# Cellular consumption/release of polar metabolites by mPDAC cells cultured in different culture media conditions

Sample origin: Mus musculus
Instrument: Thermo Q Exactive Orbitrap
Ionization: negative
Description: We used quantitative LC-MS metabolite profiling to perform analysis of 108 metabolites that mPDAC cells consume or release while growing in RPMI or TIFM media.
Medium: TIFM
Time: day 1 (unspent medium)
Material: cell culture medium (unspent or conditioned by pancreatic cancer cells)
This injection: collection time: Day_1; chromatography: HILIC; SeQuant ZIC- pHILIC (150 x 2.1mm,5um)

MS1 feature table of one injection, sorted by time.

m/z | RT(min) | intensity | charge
214.076 | 9.40 | 5.4e4 | -
192.038 | 9.40 | 4.9e4 | -
334.970 | 9.40 | 4.6e4 | -
176.046 | 9.40 | 4.5e4 | -
105.003 | 9.40 | 3.3e4 | -
125.903 | 9.40 | 2.4e4 | -
294.071 | 9.42 | 7.0e4 | -
309.134 | 9.42 | 5.4e4 | -
307.116 | 9.42 | 3.5e4 | -
132.039 | 9.42 | 2.7e4 | -
98.817 | 9.42 | 2.7e4 | -
128.998 | 9.42 | 2.6e4 | -
72.690 | 9.42 | 2.2e4 | -
292.075 | 9.44 | 1.6e5 | -
284.065 | 9.44 | 8.1e4 | -
302.130 | 9.44 | 5.9e4 | -
190.019 | 9.44 | 3.8e4 | -
137.993 | 9.44 | 2.7e4 | -
224.234 | 9.44 | 2.5e4 | -
304.137 | 9.46 | 1.0e5 | -
157.038 | 9.46 | 5.5e4 | -
155.060 | 9.46 | 5.3e4 | -
328.030 | 9.46 | 3.3e4 | -
261.042 | 9.46 | 3.3e4 | -
96.986 | 9.48 | 1.0e5 | -
130.057 | 9.48 | 9.5e4 | -
326.126 | 9.48 | 7.9e4 | -
436.163 | 9.48 | 6.8e4 | -
242.082 | 9.48 | 6.2e4 | -
197.097 | 9.48 | 4.5e4 | -
137.037 | 9.48 | 3.5e4 | -
130.056 | 9.48 | 3.4e4 | -
143.073 | 9.48 | 3.4e4 | -
160.063 | 9.48 | 3.2e4 | -
87.046 | 9.48 | 2.1e4 | -
340.149 | 9.50 | 2.6e5 | 1
166.040 | 9.50 | 2.2e5 | -
387.168 | 9.50 | 2.1e5 | -
256.098 | 9.50 | 1.5e5 | -
130.068 | 9.50 | 1.2e5 | -
230.022 | 9.50 | 6.8e4 | -
226.050 | 9.50 | 6.6e4 | -
282.094 | 9.50 | 4.4e4 | -
214.988 | 9.50 | 3.4e4 | -
360.073 | 9.50 | 3.3e4 | -
94.968 | 9.50 | 2.8e4 | -
197.024 | 9.52 | 1.9e5 | -
297.111 | 9.52 | 8.7e4 | -
134.037 | 9.52 | 7.8e4 | -
168.037 | 9.52 | 6.6e4 | -
785.418 | 9.52 | 5.9e4 | -
294.399 | 9.52 | 4.0e4 | -
344.130 | 9.52 | 4.0e4 | -
174.018 | 9.52 | 3.9e4 | -
649.309 | 9.52 | 3.7e4 | -
150.204 | 9.52 | 2.9e4 | -
94.974 | 9.52 | 2.7e4 | -
88.770 | 9.52 | 2.0e4 | -
261.134 | 9.54 | 2.6e5 | -
152.045 | 9.54 | 1.8e5 | -
134.866 | 9.54 | 8.0e4 | -
637.900 | 9.54 | 7.1e4 | -
125.002 | 9.54 | 6.7e4 | -
423.930 | 9.54 | 6.6e4 | -
379.149 | 9.54 | 5.9e4 | -
90.020 | 9.54 | 3.7e4 | -
138.028 | 9.54 | 2.2e4 | -
131.060 | 9.55 | 1.9e5 | -
392.204 | 9.55 | 1.7e5 | -
268.098 | 9.55 | 1.3e5 | -
698.306 | 9.55 | 4.3e4 | -
572.269 | 9.55 | 4.2e4 | -
753.663 | 9.55 | 4.1e4 | -
96.980 | 9.55 | 3.1e4 | -
284.034 | 9.55 | 3.0e4 | -
131.860 | 9.55 | 3.0e4 | -
111.491 | 9.55 | 2.0e4 | -
139.986 | 9.57 | 7.7e4 | -
214.046 | 9.57 | 5.0e4 | -
312.132 | 9.57 | 2.9e4 | -
85.251 | 9.57 | 2.5e4 | -
96.133 | 9.57 | 2.1e4 | -
98.975 | 9.59 | 6.1e4 | -
195.081 | 9.59 | 6.0e4 | -
179.049 | 9.59 | 5.1e4 | -
469.117 | 9.59 | 4.4e4 | -
159.421 | 9.59 | 4.2e4 | -
114.057 | 9.59 | 4.2e4 | -
224.251 | 9.59 | 3.2e4 | -
188.094 | 9.59 | 3.0e4 | -
189.079 | 9.59 | 2.8e4 | -
211.732 | 9.59 | 2.8e4 | -
115.975 | 9.59 | 2.7e4 | -
187.063 | 9.59 | 2.2e4 | -
160.028 | 9.59 | 2.1e4 | -
276.105 | 9.61 | 8.4e4 | -
159.480 | 9.61 | 7.9e4 | -
136.053 | 9.61 | 7.5e4 | -
130.052 | 9.61 | 7.2e4 | -
654.346 | 9.61 | 5.9e4 | -
